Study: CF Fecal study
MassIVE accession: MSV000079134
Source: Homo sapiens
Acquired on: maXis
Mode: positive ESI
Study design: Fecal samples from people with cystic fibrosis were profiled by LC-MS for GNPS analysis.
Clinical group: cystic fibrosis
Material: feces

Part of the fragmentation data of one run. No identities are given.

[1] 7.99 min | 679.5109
top (above 50% of base peak)	351.2513
mid (5-20%)	352.2542, 353.2647
low (below 5%)	354.2664

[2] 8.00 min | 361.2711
top (above 50% of base peak)	361.2706
mid (5-20%)	359.2544
low (below 5%)	359.3440

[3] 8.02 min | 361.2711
top (above 50% of base peak)	361.2699
mid (5-20%)	359.2556, 359.3402
low (below 5%)	148.1092

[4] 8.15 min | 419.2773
top (above 50% of base peak)	137.0595, 417.3373, 419.2771
high (20-50%)	207.1026
mid (5-20%)	163.0742, 165.0896, 177.0904, 189.0902, 208.1034, 399.3217
low (below 5%)	121.0632, 137.1311, 138.0634, 191.1072, 203.1077, 205.1198, 217.1213, 297.1441

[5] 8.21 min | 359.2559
top (above 50% of base peak)	359.2556
low (below 5%)	107.0837, 131.0891, 157.1037, 231.1981, 236.0335, 357.2364, 357.2771

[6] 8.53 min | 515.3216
top (above 50% of base peak)	153.0399, 515.3213
mid (5-20%)	123.0821, 285.2534, 303.2673, 304.2704
low (below 5%)	124.1203, 136.0109, 147.1175, 149.1297, 175.1275, 203.1816, 473.3140

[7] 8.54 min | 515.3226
top (above 50% of base peak)	153.0397, 515.3210
high (20-50%)	303.2684
mid (5-20%)	105.0692, 107.0838, 117.0727, 135.1156, 136.0123, 137.0983, 147.1155, 149.0933, 154.0218, 154.0459, 159.1191, 177.1246, 207.1778, 285.2596, 304.2744

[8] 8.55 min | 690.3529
top (above 50% of base peak)	690.3542
high (20-50%)	135.0540, 333.2376, 361.2697, 370.0819, 377.2642, 455.3274
mid (5-20%)	151.0527, 205.0712, 236.0345, 238.0494, 303.2673, 334.2433, 337.1071, 350.2674, 351.2554, 362.2744, 456.3253

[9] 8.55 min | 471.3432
top (above 50% of base peak)	471.3427
mid (5-20%)	469.3398

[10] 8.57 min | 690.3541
top (above 50% of base peak)	377.2655, 690.3524
high (20-50%)	135.0551, 236.0345, 333.2384, 351.2493, 370.0814, 455.3256, 456.3275
mid (5-20%)	151.0489, 205.0696, 238.0492, 334.2409, 350.2694, 361.2690, 371.0870, 378.2683, 393.2073

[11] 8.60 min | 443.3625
top (above 50% of base peak)	443.3621
mid (5-20%)	108.0425, 117.0734, 120.0800, 165.0871, 234.1821, 300.2650, 383.3405, 384.3251, 385.3263
low (below 5%)	110.0626, 135.1168, 150.0878, 236.1870, 286.2149

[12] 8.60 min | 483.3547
top (above 50% of base peak)	483.3547
mid (5-20%)	283.1747, 465.3532, 466.3437
low (below 5%)	133.0858

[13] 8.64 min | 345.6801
top (above 50% of base peak)	136.0757, 166.0190, 205.0707
high (20-50%)	135.0566, 167.0258, 236.0335, 345.6793
mid (5-20%)	107.0733, 122.0590, 137.0777, 151.0497, 168.0125, 168.0287, 185.0633, 190.0452, 205.0422, 206.0737, 223.0563

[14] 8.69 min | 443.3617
top (above 50% of base peak)	443.3563
high (20-50%)	441.2022
mid (5-20%)	105.0749, 135.0766, 135.1150, 136.0730, 201.1572, 357.2818, 367.1685, 441.3027
low (below 5%)	107.0872, 136.1191

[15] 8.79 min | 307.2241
top (above 50% of base peak)	307.2247
mid (5-20%)	277.2138

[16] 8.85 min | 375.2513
top (above 50% of base peak)	375.2512
mid (5-20%)	121.0651
low (below 5%)	120.0787, 122.0670, 133.0982, 135.1135, 138.0900, 263.2772, 264.2437, 373.2454

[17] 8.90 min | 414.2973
top (above 50% of base peak)	414.2970
mid (5-20%)	151.0763, 412.3118
low (below 5%)	245.2306

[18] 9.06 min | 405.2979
top (above 50% of base peak)	405.2980
mid (5-20%)	403.2838
low (below 5%)	145.1356, 266.1522, 403.3676

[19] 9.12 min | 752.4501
top (above 50% of base peak)	177.0331, 306.0738, 324.0851, 401.2656
high (20-50%)	130.0476
mid (5-20%)	149.0360, 178.0143, 178.0352, 179.0286, 184.0736, 195.0448, 231.0410, 288.0648, 307.0763, 325.0870, 375.2497, 377.2626, 395.2737

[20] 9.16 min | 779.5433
top (above 50% of base peak)	401.2667
high (20-50%)	402.2694, 424.2823
mid (5-20%)	379.2821, 403.2744, 425.2846
low (below 5%)	184.0718, 188.0681, 380.2828, 427.2780

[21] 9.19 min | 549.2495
top (above 50% of base peak)	549.2470
high (20-50%)	421.2362, 521.2540
mid (5-20%)	293.1905, 311.1865, 329.1971, 420.2326, 422.2458, 423.2421, 433.1965, 447.2283, 461.1931, 471.3638, 493.2633, 494.2596, 522.2640, 523.2583, 547.4014

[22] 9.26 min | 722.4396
top (above 50% of base peak)	179.0481, 308.0913
high (20-50%)	151.0756, 162.0220, 233.0584, 722.4402
mid (5-20%)	130.0494, 144.0143, 152.0788, 163.0235, 180.0505, 184.0703, 191.1059, 308.1311, 309.0946, 313.2713, 390.2933, 405.2983

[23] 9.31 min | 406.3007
top (above 50% of base peak)	406.2994
high (20-50%)	195.1235
mid (5-20%)	345.2682

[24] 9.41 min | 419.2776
top (above 50% of base peak)	419.2759
mid (5-20%)	132.1010, 299.1752, 359.2583, 416.3142, 417.3171
low (below 5%)	105.0704, 121.0986, 139.0713, 199.1555, 203.1777, 217.0964, 257.1524, 301.1768, 302.2477, 327.1773, 399.3484, 417.2637

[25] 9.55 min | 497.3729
top (above 50% of base peak)	497.3720
mid (5-20%)	245.1241, 261.1160, 313.1321, 404.2171, 495.3752
low (below 5%)	139.0285, 183.0880

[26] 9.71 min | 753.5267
top (above 50% of base peak)	377.2670
high (20-50%)	399.2501
mid (5-20%)	378.2683, 400.2534, 403.2798
low (below 5%)	125.0213, 184.0732, 379.2720, 395.2761, 396.2793, 401.2594

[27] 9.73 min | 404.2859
top (above 50% of base peak)	404.2870
high (20-50%)	121.0643, 138.0932, 402.3357
mid (5-20%)	107.0820, 122.0711, 137.0592, 147.0761, 173.1264, 177.0898, 402.2664

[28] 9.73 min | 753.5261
top (above 50% of base peak)	377.2663, 399.2510
high (20-50%)	184.0717, 378.2690
mid (5-20%)	379.2827, 395.2799, 400.2523, 403.2826
low (below 5%)	124.9980, 125.0221, 204.0901, 335.2519, 337.2683, 339.2876, 367.2758, 401.2605, 442.3317, 492.3423

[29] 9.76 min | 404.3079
top (above 50% of base peak)	402.3359, 404.3095
high (20-50%)	121.0635, 138.0900, 166.0831
mid (5-20%)	120.0773, 122.0636, 149.0576, 402.2645

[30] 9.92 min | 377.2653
top (above 50% of base peak)	305.2444
high (20-50%)	113.0573, 200.1699, 265.2582, 266.2546, 375.2410, 375.2886, 377.2687
